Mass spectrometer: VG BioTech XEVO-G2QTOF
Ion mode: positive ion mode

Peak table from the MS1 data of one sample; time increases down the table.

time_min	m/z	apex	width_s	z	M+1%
0.94	163.059	1.3e3	3	-	-
0.94	368.155	9.7e2	2	-	-
0.94	645.158	9.0e2	1	-	-
0.94	295.103	8.7e2	3	-	-
0.94	295.101	1.1e3	1	-	-
0.94	424.144	5.9e2	2	-	-
0.94	396.033	5.8e2	1	-	-
0.95	97.029	1.7e3	3	-	-
0.95	343.121	1.6e3	3	-	-
0.95	256.083	7.4e2	1	-	-
0.95	135.064	6.1e2	3	-	-
0.95	170.082	5.5e2	1	-	-
0.95	174.112	1.5e3	3	-	-
0.95	396.149	1.4e3	2	-	-
0.95	525.185	6.4e2	1	-	-
0.95	272.114	1.3e3	2	1	17
0.95	224.110	1.0e3	1	-	-
0.95	287.085	9.5e2	1	-	-
0.95	163.054	6.3e2	1	-	-
0.95	100.039	1.8e3	2	-	-
0.95	523.182	1.2e3	2	-	-
0.95	215.142	1.0e3	0	-	-
0.95	263.095	8.5e2	2	-	-
0.95	101.059	6.1e2	2	-	-
0.95	165.074	5.5e2	1	-	-
0.95	226.071	1.2e3	3	-	-
0.95	193.076	9.2e2	1	-	-
0.96	256.081	9.1e2	2	-	-
0.96	70.065	8.8e2	2	-	-
0.96	382.170	6.7e2	3	-	-
0.96	229.155	1.6e3	3	-	-
0.96	265.108	8.4e2	2	-	-
0.96	152.057	6.9e2	0	-	-
0.96	396.039	6.8e2	2	-	-
0.96	394.133	6.8e2	1	-	-
0.96	183.087	6.0e2	2	-	-
0.96	442.156	1.2e3	2	1	25
0.96	496.203	9.1e2	2	1	24
0.96	352.159	6.2e2	1	-	-
0.96	426.161	1.2e3	3	-	-
